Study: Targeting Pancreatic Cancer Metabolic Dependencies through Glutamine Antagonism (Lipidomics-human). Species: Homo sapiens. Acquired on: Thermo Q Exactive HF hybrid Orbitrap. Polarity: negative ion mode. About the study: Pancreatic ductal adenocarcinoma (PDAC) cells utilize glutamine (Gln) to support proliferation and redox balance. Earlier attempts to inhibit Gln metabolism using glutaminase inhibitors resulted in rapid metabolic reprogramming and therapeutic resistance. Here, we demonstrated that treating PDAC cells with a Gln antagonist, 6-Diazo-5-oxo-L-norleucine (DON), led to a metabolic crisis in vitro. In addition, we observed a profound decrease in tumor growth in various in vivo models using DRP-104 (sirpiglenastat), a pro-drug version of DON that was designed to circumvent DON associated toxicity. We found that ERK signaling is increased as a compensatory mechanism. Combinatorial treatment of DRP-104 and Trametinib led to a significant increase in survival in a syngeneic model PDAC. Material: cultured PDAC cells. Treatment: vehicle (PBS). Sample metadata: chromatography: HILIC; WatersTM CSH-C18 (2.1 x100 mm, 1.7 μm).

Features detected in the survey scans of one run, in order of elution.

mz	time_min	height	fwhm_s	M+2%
433.113	5.67	2.0e4	14	-
121.464	5.69	2.6e4	11	-
114.935	5.73	6.8e4	27	-
196.040	5.73	4.5e4	21	-
106.020	5.73	4.5e4	21	-
135.043	5.75	4.0e4	9	-
162.021	5.75	2.2e4	25	-
114.055	5.75	2.1e4	29	-
118.040	5.78	2.3e4	9	-
162.022	5.78	1.9e4	21	-
199.075	5.80	2.7e4	9	-
220.039	5.80	2.4e4	16	-
77.763	5.80	2.3e4	17	-
91.005	5.80	1.9e4	26	-
134.017	5.82	1.1e5	17	-
329.084	5.82	7.4e4	19	-
302.065	5.82	6.8e4	18	28
135.043	5.82	5.5e4	17	-
94.996	5.82	4.4e4	11	-
132.867	5.82	2.8e4	16	-
121.509	5.82	2.7e4	8	-
77.740	5.82	2.5e4	16	-
134.019	5.84	1.1e5	9	-
328.062	5.84	3.8e4	19	-
77.763	5.84	2.1e4	20	-
121.487	5.84	2.0e4	20	-
160.061	5.87	5.9e4	17	-
533.184	5.87	4.2e4	16	-
170.996	5.87	4.2e4	59	-
266.089	5.89	5.2e4	19	-
322.046	5.89	2.8e4	19	-
147.067	5.89	2.3e4	26	-
121.511	5.89	2.1e4	8	-
87.007	5.91	7.9e4	18	-
94.996	5.91	4.7e4	13	-
201.087	5.91	3.0e4	23	-
399.108	5.93	3.6e4	14	-
134.017	5.95	6.9e4	9	-
136.018	5.95	6.2e4	18	-
122.035	5.95	2.3e4	8	-
77.740	5.95	2.1e4	5	-
121.028	5.95	1.9e4	31	-
121.507	5.97	3.1e4	6	-
121.465	5.97	3.0e4	17	-
157.122	5.97	2.9e4	107	-
186.078	5.97	2.9e4	17	-
162.959	5.97	2.9e4	27	-
107.933	5.97	2.5e4	13	-
170.996	5.99	4.4e4	29	-
94.963	6.01	5.3e4	13	-
79.956	6.01	2.1e4	8	-
199.075	6.01	2.1e4	10	-
91.005	6.01	1.9e4	15	-
218.044	6.04	3.8e4	13	-
106.020	6.04	3.6e4	17	-
121.465	6.04	2.5e4	7	-
131.035	6.06	1.1e5	5	-
133.051	6.06	5.5e4	10	-
130.040	6.06	4.9e4	5	-
125.899	6.06	4.8e4	26	-
90.008	6.06	4.5e4	5	-
171.067	6.06	4.1e4	16	-
122.035	6.06	3.8e4	5	-
118.040	6.06	3.8e4	17	-
136.050	6.06	2.8e4	22	-
134.035	6.06	2.8e4	9	-
121.509	6.06	2.5e4	10	-
122.966	6.06	2.5e4	81	-
213.089	6.06	2.3e4	17	-
172.062	6.06	2.1e4	8	-
94.996	6.08	5.1e4	7	-
124.031	6.08	2.7e4	8	-
77.764	6.10	2.0e4	9	-
156.942	6.13	1.1e5	12	-
135.969	6.13	3.0e4	79	-
121.511	6.13	2.7e4	8	-
240.084	6.13	2.5e4	17	-
77.742	6.13	2.1e4	19	-
77.765	6.13	1.9e4	12	-
94.963	6.15	4.9e4	22	-
218.162	6.15	3.4e4	8	-
133.051	6.15	2.9e4	11	-
218.046	6.15	2.6e4	7	-
106.021	6.15	2.5e4	8	-
77.764	6.15	2.0e4	20	-
123.055	6.17	2.0e4	36	-
79.956	6.19	4.8e4	10	-
114.935	6.21	5.2e4	23	-
106.059	6.21	3.0e4	15	-
118.040	6.21	2.0e4	15	-
94.996	6.23	5.2e4	12	-
125.899	6.23	4.2e4	14	-
121.467	6.23	2.4e4	20	-
124.031	6.26	3.0e4	8	-
124.999	6.26	2.3e4	14	-
126.904	6.28	2.8e4	61	-
96.926	6.28	2.3e4	78	-
169.097	6.30	5.4e4	45	-
107.933	6.30	4.6e4	50	-
262.906	6.30	2.4e4	45	-
77.765	6.30	2.0e4	14	-
120.055	6.32	4.3e4	15	-
106.020	6.32	3.3e4	11	-
186.078	6.32	2.7e4	18	-
121.512	6.32	2.6e4	14	-
148.051	6.32	2.5e4	21	-
137.953	6.32	1.9e4	44	-
181.005	6.37	7.0e4	15	-
169.097	6.37	6.2e4	16	-
162.959	6.37	3.4e4	40	-
121.512	6.39	2.4e4	7	-
222.914	6.42	5.7e4	42	-
84.950	6.42	4.3e4	12	-
203.032	6.42	2.8e4	15	-
121.468	6.42	2.7e4	11	-
355.015	6.42	2.6e4	17	-
163.039	6.44	7.3e4	14	-
94.996	6.44	5.9e4	7	-
194.905	6.44	4.8e4	44	-
166.016	6.44	2.6e4	12	-
106.059	6.44	2.6e4	10	-
131.035	6.49	5.2e4	7	-
163.061	6.49	3.9e4	26	-
102.055	6.49	2.4e4	32	-
121.469	6.49	2.3e4	6	-
121.514	6.49	2.3e4	20	-
172.061	6.49	2.0e4	15	-
77.766	6.49	1.9e4	5	-
181.094	6.51	5.9e4	10	-
162.959	6.53	2.8e4	50	-
77.743	6.53	2.0e4	12	-
425.119	6.58	6.5e4	13	-
401.076	6.58	4.0e4	27	-
77.968	6.58	3.1e4	67	-
172.061	6.58	2.0e4	12	-
298.105	6.60	3.7e4	21	-
94.996	6.65	6.3e4	16	-
94.963	6.68	6.3e4	21	-
265.043	6.68	5.6e4	21	-
111.040	6.68	4.0e4	9	-
121.468	6.68	2.3e4	7	-
106.021	6.68	2.3e4	7	-
305.036	6.68	2.0e4	17	-
77.765	6.68	2.0e4	12	-
381.005	6.70	1.9e4	20	-
328.044	6.73	3.1e4	19	-
114.935	6.77	5.9e4	32	-
170.996	6.77	5.7e4	55	-
111.040	6.77	4.9e4	13	-
125.899	6.77	4.7e4	16	-
281.035	6.77	3.5e4	20	-
157.122	6.77	3.4e4	63	-
404.129	6.80	3.7e4	12	-
90.986	6.80	2.3e4	22	-
94.996	6.82	7.6e4	20	-
120.044	6.82	6.3e4	11	-
121.472	6.82	3.6e4	7	-
136.050	6.82	2.2e4	20	-
118.040	6.82	2.0e4	25	-
116.034	6.84	6.0e4	14	-
418.167	6.84	5.4e4	14	-
307.060	6.84	3.6e4	17	-
156.074	6.84	3.3e4	17	-
173.094	6.86	9.8e4	17	-
351.131	6.86	9.1e4	19	-
77.765	6.86	4.3e4	9	-
167.057	6.86	2.4e4	23	-
77.732	6.86	2.3e4	11	-
222.061	6.86	1.9e4	16	-
360.070	6.89	1.0e5	16	-
204.063	6.89	5.2e4	16	-
169.097	6.89	4.4e4	40	-
74.024	6.89	4.1e4	12	-
98.023	6.89	3.7e4	18	-
77.777	6.89	2.5e4	12	-
134.864	6.89	2.3e4	13	-
91.005	6.89	1.9e4	28	-
161.063	6.89	1.9e4	20	-
156.073	6.91	3.4e4	10	-
121.511	6.91	2.0e4	5	-
145.051	6.93	6.0e4	19	-
121.050	6.93	5.6e4	10	-
121.468	6.93	5.3e4	5	-
112.050	6.93	5.0e4	10	-
120.055	6.93	4.7e4	9	-
91.029	6.93	4.5e4	8	-
238.039	6.93	4.3e4	17	-
186.077	6.93	3.4e4	8	-
130.039	6.93	3.2e4	11	-
157.050	6.93	3.0e4	10	-
159.066	6.93	2.9e4	6	-
175.061	6.93	2.7e4	12	-
121.446	6.93	2.7e4	7	-
90.008	6.93	2.6e4	5	-
105.044	6.93	2.4e4	7	-
198.077	6.93	2.1e4	12	-
122.034	6.93	2.1e4	7	-
177.076	6.93	2.0e4	5	-
189.077	6.93	2.0e4	10	-
148.051	6.93	2.0e4	31	-
